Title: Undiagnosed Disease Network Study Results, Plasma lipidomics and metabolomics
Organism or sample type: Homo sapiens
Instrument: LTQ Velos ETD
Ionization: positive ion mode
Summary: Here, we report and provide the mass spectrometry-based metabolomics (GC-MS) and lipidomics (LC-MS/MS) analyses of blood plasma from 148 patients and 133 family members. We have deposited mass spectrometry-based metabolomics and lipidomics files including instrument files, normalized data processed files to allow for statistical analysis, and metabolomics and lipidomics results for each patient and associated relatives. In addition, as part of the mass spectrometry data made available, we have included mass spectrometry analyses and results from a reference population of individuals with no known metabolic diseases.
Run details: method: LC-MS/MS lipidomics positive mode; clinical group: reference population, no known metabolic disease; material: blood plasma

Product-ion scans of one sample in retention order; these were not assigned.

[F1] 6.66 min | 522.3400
Tall (>25%): [184.0730 185.0766 186.0774]
Short (<5%): [504.3336 104.1067]

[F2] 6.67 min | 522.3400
Tall (>25%): [504.3641 184.0819 185.0637]
Medium (5-25%): [503.3968 186.0777]
Short (<5%): [502.3520]

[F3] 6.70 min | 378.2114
Tall (>25%): [360.3444 361.1962 99.0606 113.0613 114.9908 97.0673 248.1656 157.0471]
Medium (5-25%): [123.1147 141.0733 101.1244 318.1896 111.0833 142.1521 343.2905 332.2249 95.0988 195.2157 109.1479 290.2743 125.1400 93.1313 151.0874 121.1562 291.6776 321.2479 155.1281 137.1612 319.3171 230.9042 129.1738 191.2127 341.7209 209.1714 194.0966 327.2020]

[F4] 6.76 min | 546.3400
Tall (>25%): [184.0730 104.1066 546.3437 185.0767]
Medium (5-25%): [186.0772 105.1099 528.3331]

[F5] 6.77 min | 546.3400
Tall (>25%): [527.4420 528.3928 184.0747]
Medium (5-25%): [529.4158 185.0706]
Short (<5%): [526.7928 186.0905]

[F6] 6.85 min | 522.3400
Tall (>25%): [504.3481 503.3793 184.0591]
Medium (5-25%): [185.0414 186.0621]
Short (<5%): [502.5229]

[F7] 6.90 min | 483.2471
Tall (>25%): [184.0730 483.2474 104.1066]
Medium (5-25%): [146.9816 337.2730 464.3126]
Short (<5%): [185.0765 299.2575 439.2216 258.1094]

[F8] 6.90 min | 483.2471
Tall (>25%): [464.3958 465.3617 184.1232]
Medium (5-25%): [104.1212]
Short (<5%): [146.9894 359.3215 185.1160 337.3367]

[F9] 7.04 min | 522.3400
Tall (>25%): [504.3786]
Medium (5-25%): [184.0972 461.1699 486.3924 185.0772 503.5227]
Short (<5%): [186.0555 458.4107 502.3466 468.4341 485.5244 505.2132]

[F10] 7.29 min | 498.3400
Tall (>25%): [184.0730 185.0767 186.0773]
Short (<5%): [104.1065 498.3451]

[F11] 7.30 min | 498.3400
Tall (>25%): [480.3819 184.0763 479.4372 185.0860]
Medium (5-25%): [186.0890 478.4176]
Short (<5%): [481.3343]

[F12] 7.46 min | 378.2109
Tall (>25%): [360.2481 361.1416 99.0288 97.0440 115.0845 359.2991 248.0960 141.1075 157.1424 318.0280 113.0879]
Medium (5-25%): [123.1005 111.0815 137.0555 101.0668 343.2401 322.1394 231.1086 342.3245 195.1446 109.1182 125.1637 159.1562 369.3477 95.1143 171.0957 153.0804 349.3372 191.2140 290.2747 93.0774 127.1235 321.3413 334.2214 139.1008 196.0799]

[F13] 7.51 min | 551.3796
Tall (>25%): [492.3065 146.9816 346.3326]
Medium (5-25%): [551.3808 368.3145]

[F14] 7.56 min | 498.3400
Tall (>25%): [184.0730 104.1066 185.0765]
Medium (5-25%): [186.0773 498.3447 105.1098 480.3342]
Short (<5%): [315.2789 479.3321]

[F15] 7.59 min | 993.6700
Tall (>25%): [184.0731 497.3427 104.1067 498.3448 496.3394]
Medium (5-25%): [185.0766 105.1099 479.3315 478.3288 480.3347 186.0775]
Short (<5%): [258.1098 124.9995]

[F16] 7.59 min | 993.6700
Tall (>25%): [497.4159 496.4500 498.3780 600.5231 601.5007 599.4835]
Medium (5-25%): [479.4028 478.3986 480.3668 511.4156 510.4105]
Short (<5%): [512.4384 934.7621]

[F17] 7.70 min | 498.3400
Tall (>25%): [184.0730 104.1066 185.0767 186.0773 498.3448]
Medium (5-25%): [105.1099 480.3333]
Short (<5%): [315.2783]

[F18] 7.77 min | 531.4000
Tall (>25%): [184.0730 104.1066 185.0766 531.4005]
Medium (5-25%): [186.0773 105.1099 513.3936]
Short (<5%): [512.3914 348.3384]

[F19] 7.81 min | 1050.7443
Tall (>25%): [184.0732 104.1067 529.3984 522.3552]
Medium (5-25%): [504.3444 511.3881 523.3582 530.4019]
Short (<5%): [258.1099 124.9997 185.0769]

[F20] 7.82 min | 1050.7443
Tall (>25%): [529.4241 522.4099 625.5125 632.5756]
Medium (5-25%): [504.4149 511.4553 536.4280 543.4800]
Short (<5%): [631.7391 523.3983 991.8796]

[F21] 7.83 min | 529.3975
Tall (>25%): [184.0731 104.1067]
Medium (5-25%): [185.0767 512.3915 105.1099]
Short (<5%): [347.3363]

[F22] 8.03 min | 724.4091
Tall (>25%): [706.4717 707.5378 665.4183 663.1352 594.3990 664.2817 716.1498 680.5449 690.5146]
Medium (5-25%): [675.5362 363.2574 705.5945 688.3950 689.5313 666.4703 494.3689 225.1898 635.4194 547.3804 637.6097 563.5769 591.4844 327.1178 534.3456 482.2640 692.4836 551.4435 636.3932 549.3773 606.5937 476.5778 480.2477 477.4055 492.4210 671.6948 520.5051]

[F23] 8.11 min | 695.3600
Tall (>25%): [677.4984 184.0615 635.5133 637.3242 565.3891 678.6345 621.5084 523.3782 507.3826 686.8133]
Medium (5-25%): [607.4990 651.4669 293.1913 505.2352 467.3054 579.5929 479.3831 393.2654 365.2063 451.2346 461.3816 493.3008 267.1478 309.3724 618.9919 597.4575 425.3357 307.2941 409.1859 279.2151 221.1892 481.3733 349.2768 663.5882 346.9468 634.7433]

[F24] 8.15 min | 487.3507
Tall (>25%): [469.3957]
Medium (5-25%): [346.3446]
Short (<5%): [470.2643 431.3398 443.3707 426.3702]

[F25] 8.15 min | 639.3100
Tall (>25%): [583.2484 527.1860]
Medium (5-25%): [582.2449 639.3096 526.1829 394.0894 395.0902]
Short (<5%): [393.0854 338.0268 471.1224 337.0229]

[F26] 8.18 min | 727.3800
Tall (>25%): [669.3303 727.3833 613.2682]
Medium (5-25%): [670.3345 369.1818 614.2732]
Short (<5%): [557.2054]

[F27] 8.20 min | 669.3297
Tall (>25%): [369.1822 613.2692 557.2067 669.3314 313.1199]
Medium (5-25%): [614.2725 181.0260 370.1859 283.1095 558.2092 245.0937]
Short (<5%): [383.1981 501.1437 314.1235 227.0469 339.1720 189.0312 353.1875]

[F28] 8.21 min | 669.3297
Tall (>25%): [613.3790]
Medium (5-25%): [369.3354 557.3250]
Short (<5%): [614.1646]

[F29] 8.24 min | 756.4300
Tall (>25%): [669.3300 613.2679]
Medium (5-25%): [369.1815 133.0855 756.4408 557.1976 476.8677 177.1127]
Short (<5%): [677.3641 313.1187 721.6705 113.1076 286.1975 438.0020 220.8177 109.9197]

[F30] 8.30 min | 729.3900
Tall (>25%): [671.4026 670.4202]
Medium (5-25%): [669.4399]
Short (<5%): [711.5422]
